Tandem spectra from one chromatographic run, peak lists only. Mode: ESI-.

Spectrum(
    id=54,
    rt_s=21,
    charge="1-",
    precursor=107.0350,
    peak_mz=np.array([64.0009, 64.0052, 65.0133, 66.0086, 107.0352]),
    rel_int=np.array([2, 2, 100, 10, 77])
)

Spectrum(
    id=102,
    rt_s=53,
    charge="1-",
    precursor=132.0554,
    peak_mz=np.array([67.0287, 73.9498, 81.0447, 91.0289, 95.1123, 105.0439, 132.0561]),
    rel_int=np.array([100, 24, 35, 95, 24, 35, 93])
)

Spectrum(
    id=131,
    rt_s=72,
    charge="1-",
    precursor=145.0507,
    peak_mz=np.array([71.2165, 100.5653, 118.0397]),
    rel_int=np.array([49, 46, 100])
)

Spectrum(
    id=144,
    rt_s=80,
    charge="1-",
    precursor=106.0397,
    peak_mz=np.array([64.0180, 65.0132, 72.0628, 106.0398]),
    rel_int=np.array([15, 18, 1, 100])
)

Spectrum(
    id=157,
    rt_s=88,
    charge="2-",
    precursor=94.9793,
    peak_mz=np.array([76.9688, 94.9793]),
    rel_int=np.array([100, 29])
)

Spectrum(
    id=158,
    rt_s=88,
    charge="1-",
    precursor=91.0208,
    peak_mz=np.array([50.0023, 59.9661, 74.9895, 75.9611, 91.0210]),
    rel_int=np.array([5, 11, 100, 4, 9])
)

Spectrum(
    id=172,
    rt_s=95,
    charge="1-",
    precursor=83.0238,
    peak_mz=np.array([82.9107, 83.0239]),
    rel_int=np.array([8, 100])
)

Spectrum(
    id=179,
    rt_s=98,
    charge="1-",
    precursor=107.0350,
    peak_mz=np.array([64.0054, 65.0133, 66.0085, 107.0352]),
    rel_int=np.array([3, 100, 10, 64])
)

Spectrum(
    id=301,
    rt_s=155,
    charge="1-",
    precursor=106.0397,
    peak_mz=np.array([53.6339, 64.0180, 65.0132, 87.3839, 106.0398]),
    rel_int=np.array([1, 20, 22, 2, 100])
)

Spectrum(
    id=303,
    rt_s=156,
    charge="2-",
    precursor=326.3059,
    peak_mz=np.array([119.0492, 183.0116, 184.0137, 213.0951, 213.1209, 267.2684, 282.2793, 296.2961, 306.2807, 308.2957, 324.2908, 326.3063]),
    rel_int=np.array([1, 2, 1, 2, 3, 2, 2, 4, 1, 1, 30, 100])
)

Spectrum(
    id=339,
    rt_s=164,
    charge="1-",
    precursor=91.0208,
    peak_mz=np.array([50.0024, 59.9660, 74.9895, 75.9609, 91.0209]),
    rel_int=np.array([6, 12, 100, 6, 10])
)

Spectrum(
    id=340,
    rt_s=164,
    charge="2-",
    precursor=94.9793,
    peak_mz=np.array([68.0130, 76.9688, 94.9794]),
    rel_int=np.array([2, 100, 26])
)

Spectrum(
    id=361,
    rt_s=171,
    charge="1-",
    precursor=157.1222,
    peak_mz=np.array([75.0993, 130.0403, 157.1224]),
    rel_int=np.array([2, 4, 100])
)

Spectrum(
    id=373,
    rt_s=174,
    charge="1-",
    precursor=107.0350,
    peak_mz=np.array([64.0055, 65.0132, 66.0086, 107.0352]),
    rel_int=np.array([2, 100, 8, 80])
)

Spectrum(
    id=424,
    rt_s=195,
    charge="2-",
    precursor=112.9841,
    peak_mz=np.array([68.9945, 112.9843]),
    rel_int=np.array([100, 3])
)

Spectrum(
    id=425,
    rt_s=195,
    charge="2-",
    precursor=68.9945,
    peak_mz=np.array([68.9945, 88.3873]),
    rel_int=np.array([100, 1])
)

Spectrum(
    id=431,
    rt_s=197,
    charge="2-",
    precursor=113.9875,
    peak_mz=np.array([68.9945, 69.9978, 113.9876]),
    rel_int=np.array([100, 98, 6])
)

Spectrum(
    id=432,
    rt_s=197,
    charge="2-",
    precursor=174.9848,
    peak_mz=np.array([51.3095, 53.9669, 65.0136, 67.9491, 68.9946, 72.7503, 87.1760, 112.9844, 130.1111, 148.0512]),
    rel_int=np.array([12, 12, 10, 10, 63, 11, 12, 100, 10, 12])
)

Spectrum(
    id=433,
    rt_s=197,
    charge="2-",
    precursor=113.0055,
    peak_mz=np.array([68.9945]),
    rel_int=np.array([100])
)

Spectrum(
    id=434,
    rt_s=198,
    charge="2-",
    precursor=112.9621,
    peak_mz=np.array([68.9945]),
    rel_int=np.array([100])
)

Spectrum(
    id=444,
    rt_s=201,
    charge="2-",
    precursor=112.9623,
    peak_mz=np.array([68.9945]),
    rel_int=np.array([100])
)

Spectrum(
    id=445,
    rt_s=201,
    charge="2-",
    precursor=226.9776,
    peak_mz=np.array([61.4774, 68.9945, 72.8539, 77.5334, 92.0103, 112.9844, 118.8272, 146.8185, 157.1302, 217.2906, 217.3163]),
    rel_int=np.array([3, 59, 3, 3, 3, 100, 3, 3, 3, 4, 8])
)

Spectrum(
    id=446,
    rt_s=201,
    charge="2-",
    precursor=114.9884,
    peak_mz=np.array([68.9945, 69.9980, 114.9886]),
    rel_int=np.array([100, 3, 4])
)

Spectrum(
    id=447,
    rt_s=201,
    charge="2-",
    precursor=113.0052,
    peak_mz=np.array([68.9945]),
    rel_int=np.array([100])
)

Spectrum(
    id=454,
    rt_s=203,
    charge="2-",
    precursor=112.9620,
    peak_mz=np.array([68.9945]),
    rel_int=np.array([100])
)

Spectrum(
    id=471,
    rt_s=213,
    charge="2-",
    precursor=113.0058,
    peak_mz=np.array([68.9945]),
    rel_int=np.array([100])
)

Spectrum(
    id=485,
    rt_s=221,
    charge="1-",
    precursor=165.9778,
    peak_mz=np.array([57.9744, 63.9435, 76.0219, 79.9561, 102.0338, 105.9164, 134.0057, 157.1296, 165.9779]),
    rel_int=np.array([15, 1, 1, 16, 2, 1, 21, 1, 100])
)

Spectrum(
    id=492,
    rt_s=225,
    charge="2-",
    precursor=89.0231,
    peak_mz=np.array([51.2237, 83.3747, 89.0229, 92.2532]),
    rel_int=np.array([80, 89, 100, 78])
)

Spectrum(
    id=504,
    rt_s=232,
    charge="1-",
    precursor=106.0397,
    peak_mz=np.array([64.0180, 65.0133, 88.3883, 91.2367, 106.0398]),
    rel_int=np.array([14, 16, 2, 2, 100])
)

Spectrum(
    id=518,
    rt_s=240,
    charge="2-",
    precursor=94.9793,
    peak_mz=np.array([76.9688, 94.9794]),
    rel_int=np.array([100, 26])
)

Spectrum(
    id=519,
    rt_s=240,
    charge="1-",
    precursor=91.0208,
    peak_mz=np.array([50.0023, 59.9661, 74.9895, 75.9606, 91.0208]),
    rel_int=np.array([7, 18, 100, 5, 12])
)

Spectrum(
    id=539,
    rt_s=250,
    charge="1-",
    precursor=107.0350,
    peak_mz=np.array([65.0132, 66.0084, 92.0110, 107.0352]),
    rel_int=np.array([100, 7, 2, 71])
)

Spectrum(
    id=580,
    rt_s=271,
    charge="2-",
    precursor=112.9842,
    peak_mz=np.array([62.4786, 68.9945, 87.3975, 112.9854, 133.8954]),
    rel_int=np.array([2, 100, 2, 3, 3])
)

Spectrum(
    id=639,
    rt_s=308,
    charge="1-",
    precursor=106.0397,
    peak_mz=np.array([64.0181, 65.0132, 91.0765, 92.1118, 95.1305, 106.0398]),
    rel_int=np.array([17, 21, 2, 2, 2, 100])
)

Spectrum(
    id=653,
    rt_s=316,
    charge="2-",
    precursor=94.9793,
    peak_mz=np.array([76.9688, 94.9794]),
    rel_int=np.array([100, 28])
)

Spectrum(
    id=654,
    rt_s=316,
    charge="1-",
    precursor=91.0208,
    peak_mz=np.array([50.0023, 59.9661, 62.8977, 74.9895, 75.9610, 83.9501, 91.0209]),
    rel_int=np.array([4, 17, 3, 100, 4, 2, 8])
)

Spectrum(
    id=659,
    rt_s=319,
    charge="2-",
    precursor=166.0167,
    peak_mz=np.array([79.9561, 80.9641, 166.0169]),
    rel_int=np.array([59, 3, 100])
)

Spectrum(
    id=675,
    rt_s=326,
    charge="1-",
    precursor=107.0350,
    peak_mz=np.array([53.9584, 65.0133, 66.0085, 76.9162, 87.8989, 107.0352]),
    rel_int=np.array([3, 100, 9, 2, 3, 64])
)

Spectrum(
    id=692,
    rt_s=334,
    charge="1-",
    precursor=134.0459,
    peak_mz=np.array([51.9202, 65.0131, 92.0242, 107.0351, 134.0460]),
    rel_int=np.array([1, 2, 7, 30, 100])
)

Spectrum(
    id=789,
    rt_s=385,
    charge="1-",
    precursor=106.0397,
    peak_mz=np.array([64.0181, 65.0098, 65.0132, 106.0398]),
    rel_int=np.array([18, 3, 20, 100])
)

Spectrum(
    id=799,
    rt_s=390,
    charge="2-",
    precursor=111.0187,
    peak_mz=np.array([51.3795, 53.7845, 68.3077, 71.4817, 73.8125, 82.9428, 90.7862, 111.0189]),
    rel_int=np.array([8, 11, 9, 9, 10, 9, 9, 100])
)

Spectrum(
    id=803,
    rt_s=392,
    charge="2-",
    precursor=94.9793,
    peak_mz=np.array([76.9688, 94.9794]),
    rel_int=np.array([100, 27])
)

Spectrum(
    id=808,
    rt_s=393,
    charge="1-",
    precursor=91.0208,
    peak_mz=np.array([50.0024, 59.9660, 74.9895, 75.9608, 80.9858, 91.0207]),
    rel_int=np.array([4, 17, 100, 5, 3, 9])
)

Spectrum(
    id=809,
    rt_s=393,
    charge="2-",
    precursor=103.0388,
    peak_mz=np.array([51.1909, 59.0126, 59.6582, 60.8968, 62.1502, 71.7555, 103.0391, 104.9407, 120.9624]),
    rel_int=np.array([5, 100, 3, 3, 4, 5, 5, 4, 5])
)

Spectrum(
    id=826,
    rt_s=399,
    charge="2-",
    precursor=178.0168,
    peak_mz=np.array([55.1571, 68.0130, 70.0285, 79.9562, 80.9640, 100.5642, 106.9793, 150.0218, 178.0170]),
    rel_int=np.array([1, 3, 10, 26, 26, 1, 7, 8, 100])
)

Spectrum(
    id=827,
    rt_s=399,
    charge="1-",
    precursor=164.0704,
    peak_mz=np.array([72.0079, 72.0120, 147.0440, 164.0706]),
    rel_int=np.array([25, 4, 100, 70])
)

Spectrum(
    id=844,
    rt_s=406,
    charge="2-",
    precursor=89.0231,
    peak_mz=np.array([51.9615, 63.3654, 71.0122, 87.0078, 89.0232, 94.0267]),
    rel_int=np.array([4, 4, 5, 6, 100, 4])
)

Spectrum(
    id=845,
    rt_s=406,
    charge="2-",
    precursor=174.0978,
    peak_mz=np.array([62.1288, 75.0115, 156.0742, 174.0979, 188.5901]),
    rel_int=np.array([2, 29, 100, 81, 3])
)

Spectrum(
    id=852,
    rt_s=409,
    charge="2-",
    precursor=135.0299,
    peak_mz=np.array([65.0132, 66.0085, 92.0242, 133.0143, 135.0300]),
    rel_int=np.array([17, 4, 100, 3, 92])
)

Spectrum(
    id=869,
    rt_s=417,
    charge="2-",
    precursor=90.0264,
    peak_mz=np.array([51.3953, 53.6504, 62.6583, 69.2307, 77.4613, 90.0265]),
    rel_int=np.array([6, 6, 6, 7, 7, 100])
)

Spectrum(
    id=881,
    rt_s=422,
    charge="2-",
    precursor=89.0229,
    peak_mz=np.array([51.3081, 52.5144, 55.3664, 69.8866, 71.0126, 79.1897, 86.2463, 86.7053, 87.0075, 89.0232, 108.3213]),
    rel_int=np.array([1, 1, 1, 1, 4, 1, 1, 1, 3, 100, 1])
)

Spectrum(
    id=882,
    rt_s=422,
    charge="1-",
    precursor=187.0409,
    peak_mz=np.array([93.9181, 94.0744, 115.0196, 187.0411]),
    rel_int=np.array([1, 1, 34, 100])
)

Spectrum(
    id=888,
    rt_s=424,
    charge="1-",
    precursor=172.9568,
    peak_mz=np.array([76.9688, 154.9463, 172.9571]),
    rel_int=np.array([6, 100, 12])
)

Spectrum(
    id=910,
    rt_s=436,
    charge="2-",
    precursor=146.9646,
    peak_mz=np.array([61.9871, 84.8690, 85.4081, 88.8411, 91.2070, 96.0955, 101.5109, 115.9181, 139.7553]),
    rel_int=np.array([100, 3, 3, 3, 3, 3, 3, 3, 3])
)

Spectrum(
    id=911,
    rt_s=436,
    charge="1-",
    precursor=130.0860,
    peak_mz=np.array([57.3079, 68.6264, 100.5691, 117.8128, 130.0861]),
    rel_int=np.array([4, 4, 6, 4, 100])
)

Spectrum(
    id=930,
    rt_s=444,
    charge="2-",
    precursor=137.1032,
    peak_mz=np.array([51.3060, 62.3919, 68.6996, 103.8017, 137.1035]),
    rel_int=np.array([6, 5, 5, 6, 100])
)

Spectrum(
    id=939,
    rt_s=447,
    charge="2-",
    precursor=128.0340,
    peak_mz=np.array([56.6924, 64.2439, 78.2967, 115.4430, 128.0341, 133.8911]),
    rel_int=np.array([7, 6, 7, 7, 100, 8])
)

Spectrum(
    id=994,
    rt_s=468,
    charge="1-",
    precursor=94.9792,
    peak_mz=np.array([76.9688, 94.9794]),
    rel_int=np.array([100, 28])
)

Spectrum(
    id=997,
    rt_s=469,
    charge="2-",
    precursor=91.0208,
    peak_mz=np.array([50.0024, 59.9660, 61.2850, 62.8626, 74.9895, 75.9608, 91.0207, 93.0001]),
    rel_int=np.array([2, 14, 3, 3, 100, 4, 9, 55])
)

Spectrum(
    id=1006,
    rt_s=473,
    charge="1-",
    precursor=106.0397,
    peak_mz=np.array([50.0679, 57.0220, 64.0181, 65.0133, 100.0470, 106.0397]),
    rel_int=np.array([5, 5, 15, 17, 6, 100])
)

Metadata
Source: Mus musculus
Acquired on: Thermo Q Exactive HF hybrid Orbitrap
This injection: health: normal control; strain: C57BL/6J; time: postnatal day 10; treatment: vehicle (PBS); material: Retina; method: HILIC; SeQuant ZIC-pHILIC (150 x 2.1mm, 5um); extract: 80% methanol
Data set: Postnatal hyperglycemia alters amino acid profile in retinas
